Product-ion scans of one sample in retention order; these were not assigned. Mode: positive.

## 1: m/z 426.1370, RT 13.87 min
228.961:100 271.098:61 100.996:23 349.103:23 88.075:19 132.968:12 358.147:11 408.216:10 70.997:10 231.003:9 85.106:8 99.009:8 288.996:8 409.310:7 102.031:7 182.229:7 83.898:7 329.862:7 153.158:6 326.044:6 56.946:6 385.158:6

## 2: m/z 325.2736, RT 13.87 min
307.157:100 56.970:92 135.022:61 265.173:52 95.107:50 97.072:47 123.153:41 109.069:41 269.081:40 68.980:35 145.145:34 133.072:33 81.103:31 119.075:31 71.082:28 55.075:27 137.131:26 149.043:25 213.093:25 85.086:22 93.004:22 181.069:22

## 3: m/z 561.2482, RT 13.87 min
119.089:100 133.070:55 111.070:5 243.143:5 184.136:4 411.091:4

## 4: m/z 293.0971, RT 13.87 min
122.993:100 196.984:15 101.092:10 237.083:8 149.004:8 209.085:5 181.030:4

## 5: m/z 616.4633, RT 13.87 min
133.094:100 89.086:83 177.050:36 71.100:30 85.048:29 459.332:14 599.485:14 117.056:11 221.048:10 87.016:7 273.190:7 229.205:6 397.244:5 185.140:5 97.100:5 131.022:5 265.136:4 102.132:4

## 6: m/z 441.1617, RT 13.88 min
99.003:100 352.166:39 119.086:37 89.025:32 133.082:22 56.945:12 123.078:9 283.332:8 85.094:7 177.123:7 284.112:7 203.106:7 163.983:6 153.001:6 140.013:6 424.388:6 102.124:6 82.972:6 134.115:6 199.173:5 99.969:5 423.231:5

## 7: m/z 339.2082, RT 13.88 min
283.119:100 321.230:46 227.029:40 239.061:35 165.093:28 57.075:26 277.012:22 113.036:20 95.102:20 66.946:18 97.063:17 85.064:16 81.063:16 83.045:16 135.028:15 109.055:15 111.090:14 303.296:14 279.155:13 175.085:13 69.064:12 123.046:12

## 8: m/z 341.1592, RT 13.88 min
73.036:100 91.092:86 99.030:82 324.940:39 285.122:32 323.300:13 229.244:11 177.118:11 228.903:10 80.989:10 57.004:10 281.169:8 305.141:7 95.045:7 133.071:6 123.092:6 267.100:6 197.117:6 121.075:6 69.032:6 111.010:5 105.040:5

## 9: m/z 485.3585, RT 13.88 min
485.364:100 184.133:28 133.020:24 89.087:22 102.038:13 119.029:11 85.059:10 56.973:10 468.466:9 71.089:9 385.295:9 202.049:7 363.103:6 285.129:6 177.057:6 134.024:5 428.960:5 86.019:4 284.297:4 83.119:4 178.132:4 327.114:4

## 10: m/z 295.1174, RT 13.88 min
225.042:100 73.058:24 90.999:22 227.051:15 56.999:13 221.119:7 277.142:6 239.054:6 133.042:6 193.105:5 123.083:5 222.103:5 83.088:4

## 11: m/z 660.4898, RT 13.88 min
88.981:100 133.142:96 71.065:55 85.089:25 177.199:21 134.050:19 83.066:18 644.460:15 229.196:11 89.971:11 411.267:11 156.910:11 73.056:10 295.167:9 86.942:9 518.453:9 281.092:8 349.192:8 602.362:8 274.006:8 314.020:7 504.241:7

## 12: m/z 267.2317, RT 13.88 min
56.924:100 98.977:77 95.053:61 109.075:53 225.204:47 68.963:44 83.072:43 123.061:34 119.063:33 149.110:32 248.880:28 211.059:27 135.075:26 121.130:25 249.260:24 85.075:22 137.076:21 160.951:21 107.073:21 239.104:20 155.036:19 133.157:19

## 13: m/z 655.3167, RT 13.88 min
599.214:100 543.231:63 369.149:36 313.083:24 437.287:16 83.048:10 599.862:8 334.888:7 331.130:7 283.057:7 241.222:6 487.221:6 343.293:5 447.870:5 566.594:4 201.963:4 258.248:4 231.134:4

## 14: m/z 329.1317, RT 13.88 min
99.007:100 165.047:38 187.134:22 97.066:13 239.982:12 273.034:12 174.979:11 311.176:10 269.276:9 216.974:9 148.946:8 57.019:8 189.146:7 268.076:7 176.974:7 226.158:6 222.019:6 70.963:5 83.062:5 213.142:5 227.241:5 69.041:5

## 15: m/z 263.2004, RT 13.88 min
133.047:100 123.096:75 245.187:62 68.992:58 81.045:55 56.928:51 83.042:51 107.061:45 161.074:43 221.155:42 84.998:42 147.021:39 121.012:36 54.943:34 137.048:32 165.026:28 67.045:27 110.975:24 227.092:23 162.849:22 105.067:19 150.908:18

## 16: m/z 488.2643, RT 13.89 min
488.267:100 119.059:64 74.077:49 135.091:18 415.336:6 339.131:5 388.199:5 165.006:5 470.249:4 88.951:4 204.977:4 471.499:4 241.063:4 122.940:3 411.233:3 121.121:3 125.026:3 127.159:3 233.139:3 129.011:3 149.030:3 88.036:3

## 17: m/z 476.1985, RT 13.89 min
241.131:100 334.816:90 202.105:86 372.108:64 412.253:57 102.025:56 284.183:45 285.078:45 240.129:40 149.022:38 227.031:34 385.404:32 300.025:32 81.062:30 223.134:29 371.054:28 299.233:27 461.141:27 227.940:26 302.000:25 239.096:25 203.027:23

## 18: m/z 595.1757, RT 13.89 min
409.029:100 213.090:45 120.989:35 577.030:18 501.115:17 335.043:14 133.053:13 473.204:12 135.061:11 196.889:11 341.074:11 427.232:10 577.502:10 149.078:10 405.817:9 377.219:9 577.869:9 486.749:8 283.092:8 359.285:7 524.296:7 483.216:7

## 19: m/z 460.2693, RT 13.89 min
119.109:100 242.227:30 241.168:29 238.991:20 148.923:19 225.016:19 299.895:19 239.915:18 246.156:17 221.161:16 166.963:15 222.101:15 226.039:15 133.050:13 135.039:12 150.020:12 215.947:11 73.052:9 298.918:8 167.961:8 123.030:8 296.121:8

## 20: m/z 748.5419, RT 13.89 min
89.061:100 132.958:88 85.040:46 229.231:32 722.425:32 262.937:28 435.176:28 690.096:25 183.930:23 177.158:22 617.425:20 687.067:20 704.285:20 114.887:18 575.163:18 183.143:17 315.224:17 168.050:17 401.177:16 730.313:16 379.303:16 163.209:16

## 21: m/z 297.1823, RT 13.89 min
227.126:100 133.037:96 297.180:94 54.940:54 282.975:53 281.144:51 56.968:45 225.063:39 81.100:35 279.254:35 109.052:29 68.993:28 95.034:27 72.983:27 91.010:27 83.058:24 93.021:21 226.150:20 97.123:20 123.022:18 135.064:17 70.973:14

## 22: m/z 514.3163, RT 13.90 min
100.082:100 119.056:29 310.195:25 88.062:18 133.150:9 123.116:9 83.113:9 455.236:8 407.207:6 440.251:5 104.065:5 85.060:5 415.241:4 240.219:4

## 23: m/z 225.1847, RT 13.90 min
55.021:100 104.995:45 81.054:34 56.957:13 79.062:13 207.057:13 95.048:10 147.017:9 68.990:7 123.011:6 70.960:5 137.110:5 209.021:4 85.079:4

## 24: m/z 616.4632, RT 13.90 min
89.036:100 133.107:92 177.030:37 71.069:33 85.016:30 134.018:21 460.107:16 90.037:13 117.054:13 543.925:11 221.098:11 203.118:9 87.047:9 357.409:9 371.169:9 389.227:8 266.996:8 419.132:8 173.053:7 96.953:7 215.180:7 228.979:7

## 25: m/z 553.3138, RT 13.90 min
335.147:100 241.047:18 239.071:10 222.986:10 240.086:7 301.034:7 225.060:6 137.998:6 227.056:6 222.058:4 371.173:4 221.092:4

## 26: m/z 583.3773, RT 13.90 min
216.127:100 476.316:56 375.877:44 334.769:42 123.138:42 565.197:35 202.080:35 485.408:29 325.817:29 184.093:28 426.367:25 533.432:25 83.997:25 298.128:21 383.164:18 567.593:16 432.882:15 296.908:15 451.475:15 284.141:14 285.128:14 240.985:13

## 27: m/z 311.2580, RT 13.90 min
238.946:100 221.039:75 224.964:42 72.926:18 91.050:16 255.072:12 293.224:10 199.024:10 56.993:10 95.065:6 149.062:6 83.042:6 226.856:6 123.065:5 238.158:5 121.109:5 223.139:4 66.951:4 227.216:4 55.009:4

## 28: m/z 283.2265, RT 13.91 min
142.011:100 88.005:36 54.929:12 227.065:4

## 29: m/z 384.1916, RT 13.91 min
157.107:100 117.142:61 129.098:47 145.092:42 84.923:37 196.993:37 58.975:34 366.264:30 214.037:28 213.138:24 202.009:22 133.020:21 349.387:19 57.014:18 252.908:17 88.106:17 69.089:15 198.130:14 210.011:13 102.075:12 367.366:11 81.089:11

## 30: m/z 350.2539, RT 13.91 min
136.020:100 124.108:30 132.989:23 123.067:17 74.064:17 99.069:14 143.014:11 209.069:11 229.002:10 332.140:10 148.073:10 95.061:10 81.022:10 115.048:9 229.946:9 134.980:9 147.164:9 304.272:9 228.188:8 243.123:8 292.066:7 294.223:7

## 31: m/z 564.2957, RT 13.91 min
119.043:100 133.071:55 505.319:46 135.008:20 263.097:19 88.999:13 381.183:13 455.046:11 148.893:11 529.213:11 68.886:10 546.207:9 193.033:9 177.016:9 418.126:9 547.090:8 251.110:8 134.039:7 307.354:7 167.025:7 265.098:7 490.335:7

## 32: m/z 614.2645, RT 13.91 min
541.212:100 597.266:75 485.119:14 541.786:6

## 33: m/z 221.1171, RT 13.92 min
91.057:100 73.055:80 92.097:58 73.908:44 180.009:38 162.083:24 57.040:20 166.067:19 204.080:17 95.054:14 138.040:14 144.108:11 143.029:10 95.993:10 194.132:10 87.022:9 176.112:9 164.963:9 152.195:8 161.097:8 136.997:6 179.066:5

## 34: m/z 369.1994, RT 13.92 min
298.981:100 149.013:91 167.006:81 327.087:37 281.064:16 91.008:8 72.961:6 225.000:6 99.075:5 295.157:4

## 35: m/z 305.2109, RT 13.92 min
165.018:100 163.985:85 199.177:69 287.212:7 81.003:7 135.119:7 57.012:6 245.100:5 259.107:5 121.080:5 95.134:5 85.120:5 269.168:4 109.126:4

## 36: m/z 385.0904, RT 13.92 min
224.953:100 239.078:47 221.064:39 299.068:24 149.055:20 166.997:19 295.075:17 227.049:15 73.049:15 91.079:15 328.974:13 99.016:12 329.319:11 118.985:10 123.150:7 201.953:7 133.033:6 243.974:6 283.075:4 165.026:4

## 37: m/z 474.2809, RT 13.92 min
474.285:100 119.142:66 123.136:59 133.087:58 359.129:36 457.349:32 88.955:30 165.039:29 263.177:27 216.130:24 209.097:21 55.939:21 59.944:19 125.087:18 170.082:18 177.133:17 122.139:16 83.958:16 121.029:16 219.279:16 56.969:14 198.960:12

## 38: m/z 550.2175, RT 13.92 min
335.187:100 241.078:16 239.195:12 223.061:12 222.057:8 227.060:7 334.810:7 240.130:7 372.059:6 296.047:5 138.012:5 221.079:5 300.996:5 242.001:5 225.948:4 370.937:4 370.258:4 297.094:4

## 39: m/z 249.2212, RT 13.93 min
193.044:100 56.971:32 161.031:24 137.065:14 118.099:10 133.104:9 175.160:7 147.121:7 189.178:6 109.118:6 119.066:6 231.196:6 105.088:6 123.151:5 149.090:5 221.167:4 203.043:4

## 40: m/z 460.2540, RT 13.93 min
118.997:100 460.259:61 241.108:40 242.175:26 225.080:21 246.080:20 239.108:20 133.108:19 226.004:19 240.013:19 167.060:19 135.078:18 216.162:17 299.796:17 298.971:16 149.038:15 221.167:12 123.099:11 222.081:10 72.933:8 150.079:7 195.218:6

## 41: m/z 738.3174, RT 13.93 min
142.029:100 87.973:14 541.187:10 597.177:5

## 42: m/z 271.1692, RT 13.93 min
56.959:100 95.068:98 109.018:79 80.994:68 97.096:61 68.998:61 85.038:59 71.001:57 123.083:54 147.008:52 121.061:48 253.151:48 54.971:43 142.053:39 133.020:38 229.054:38 135.096:35 196.985:32 67.005:32 105.110:29 161.140:28 111.142:27

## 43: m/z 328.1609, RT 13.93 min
238.992:100 221.186:67 225.043:37 99.055:30 310.151:20 56.974:17 80.963:14 123.104:14 91.020:12 202.113:11 69.062:11 95.092:10 70.978:9 293.255:9 137.049:9 268.090:8 84.014:8 234.039:8 66.906:8 226.874:7 153.987:7 73.047:7

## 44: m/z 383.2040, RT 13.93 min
197.076:100 213.048:81 327.040:29 119.059:28 365.121:19 133.011:14 242.030:14 123.090:13 121.064:11 308.960:11 109.106:10 323.194:10 241.071:10 95.022:10 202.994:9 137.109:9 56.909:9 135.071:8 164.995:8 267.149:8 84.971:7 173.036:7

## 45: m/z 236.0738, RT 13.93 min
219.037:100 57.008:61 95.077:48 180.113:47 140.898:44 179.091:24 89.023:19 105.140:11 55.928:8 76.978:7 218.111:7 135.013:6 104.004:6 124.057:5 134.110:5 133.131:4 151.080:4

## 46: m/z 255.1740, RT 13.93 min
199.077:100 56.988:35 157.043:28 195.062:28 69.027:22 213.214:21 95.103:20 81.048:18 83.111:18 181.101:17 123.125:17 97.084:16 135.120:16 54.970:15 171.071:14 237.144:13 71.076:12 121.064:11 109.082:10 111.095:9 185.083:9 93.121:9

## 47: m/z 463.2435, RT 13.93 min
359.948:100 354.193:86 355.231:63 299.107:57 359.037:37 430.061:34 311.168:25 91.083:19 339.173:15 73.006:14 341.917:14 281.067:13 149.030:12 353.264:12 370.235:11 255.142:10 166.971:9 301.051:8 445.302:8 224.952:7 149.977:7 340.985:7

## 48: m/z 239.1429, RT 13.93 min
120.086:100 119.100:91 91.065:27 92.061:17 221.964:10 57.932:5

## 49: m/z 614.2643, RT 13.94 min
542.288:100 598.207:86 541.247:18 486.070:14 597.211:11 311.165:4

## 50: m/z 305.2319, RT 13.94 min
164.999:100 164.030:99 199.135:80 81.008:10 135.003:10 287.225:9 259.169:9 95.072:7 123.064:7 120.960:6 109.056:6 245.163:5 111.153:5 147.028:4 231.224:4 83.059:4

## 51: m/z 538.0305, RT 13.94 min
301.089:100 298.988:88 417.047:53 300.028:48 456.908:45 389.072:30 360.923:25 494.835:24 476.949:20 346.986:20 149.026:19 223.236:18 61.922:18 505.218:17 222.806:16 151.126:15 283.046:15 519.932:15 504.870:14 225.008:14 345.055:13 166.996:12

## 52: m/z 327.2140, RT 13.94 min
99.023:100 233.015:32 153.015:18 95.115:13 174.962:13 267.250:12 251.022:11 229.058:10 271.179:10 215.014:9 85.090:9 109.104:9 56.982:8 171.006:8 80.950:8 309.019:8 69.018:8 243.182:7 152.029:7 58.934:7 66.981:6 105.001:6

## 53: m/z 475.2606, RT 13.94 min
419.224:100 401.164:54 363.144:52 345.245:29 307.088:22 457.262:20 119.052:17 133.120:14 439.278:13 165.082:12 123.038:12 458.420:12 56.985:11 120.117:9 89.118:8 360.130:8 73.049:7 288.946:6 263.122:6 107.117:6 177.015:6 148.976:5

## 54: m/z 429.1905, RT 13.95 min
359.033:100 133.075:96 203.142:49 98.967:46 204.030:44 91.084:32 205.141:28 149.026:25 166.946:23 119.134:15 73.028:14 185.120:13 411.245:13 140.080:12 208.823:11 121.130:9 340.845:9 123.098:9 70.961:9 209.157:8 80.950:7 325.154:7

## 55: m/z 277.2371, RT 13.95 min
235.141:100 56.960:46 221.126:28 161.033:25 165.040:21 159.108:19 179.085:16 217.220:10 157.062:10 177.071:8 203.155:7 183.151:7 147.142:6 175.056:6 137.018:5 131.032:5 119.073:5 133.073:5 89.058:5 173.177:5 95.111:4 193.089:4

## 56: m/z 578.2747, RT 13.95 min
119.089:100 133.068:29 156.982:22 279.020:22 427.318:14 560.377:14 129.055:11 125.080:10 91.094:8 281.314:8 252.016:7 223.115:7 184.020:7 239.151:7 286.295:7 83.063:7 179.115:7 216.949:6 281.006:6 240.970:6 98.941:6 560.988:5

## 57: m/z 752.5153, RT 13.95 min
133.148:100 89.023:76 277.245:72 120.928:48 259.041:40 353.688:39 734.485:38 282.878:35 149.108:35 735.536:34 164.966:33 321.331:33 287.138:32 177.105:29 579.286:29 494.495:27 193.086:27 219.154:27 451.211:26 550.275:23 491.187:23 87.002:22

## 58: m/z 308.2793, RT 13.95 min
58.920:100 56.939:46 123.043:41 109.125:22 81.079:18 291.185:17 95.095:16 83.058:14 151.127:13 121.079:12 206.919:12 207.244:11 85.054:11 202.141:11 179.111:10 127.104:10 253.035:9 135.163:9 249.126:8 212.978:8 133.074:8 149.082:8

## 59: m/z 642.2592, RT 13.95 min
569.139:100 625.365:37 551.086:32 133.026:24 570.852:19 123.095:18 228.243:18 267.050:18 137.088:15 491.438:14 326.054:13 624.424:12 448.950:11 164.831:10 561.180:10 425.509:9 447.308:9 222.972:9 607.649:8 444.236:8 88.927:8 427.121:8

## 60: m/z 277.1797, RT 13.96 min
236.076:100 57.012:43 59.970:30 222.076:22 231.197:21 235.222:19 57.894:18 162.159:17 166.030:16 164.992:15 95.093:15 161.100:14 157.939:13 179.998:11 217.804:10 120.074:9 218.264:9 219.230:8 221.094:7 80.993:7 88.992:7 105.126:7

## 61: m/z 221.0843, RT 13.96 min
148.959:100 72.980:19 91.056:16 93.048:11 208.914:9 57.037:8 75.033:7 121.075:6 205.088:6 163.032:6 95.006:5 109.023:5 195.061:5 177.086:5 54.987:4 69.045:4 208.116:4 123.134:4

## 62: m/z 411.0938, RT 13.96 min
240.963:100 197.071:50 132.956:50 327.065:39 393.149:38 378.167:21 109.122:21 81.036:19 375.204:18 123.130:18 111.059:18 56.949:16 383.118:14 120.979:14 251.135:14 369.206:13 263.168:13 365.040:12 295.112:12 358.328:12 309.298:12 230.948:12

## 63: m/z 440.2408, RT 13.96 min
89.050:100 132.997:86 177.123:39 423.332:37 85.105:34 56.982:31 71.042:29 283.006:27 164.091:14 239.176:8 422.177:7 58.942:6 81.042:5 221.041:4

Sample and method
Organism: Homo sapiens
Instrument: Orbitrap Eclipse
Preparation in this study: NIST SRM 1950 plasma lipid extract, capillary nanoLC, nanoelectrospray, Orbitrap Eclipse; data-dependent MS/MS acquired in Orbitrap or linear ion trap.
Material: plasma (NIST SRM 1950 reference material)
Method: MS/MS in quadrupole linear ion trap
Study: Maximizing MS/MS Acquisition for Lipidomics Using Capillary Separation and Orbitrap Tribrid Mass Spectrometer
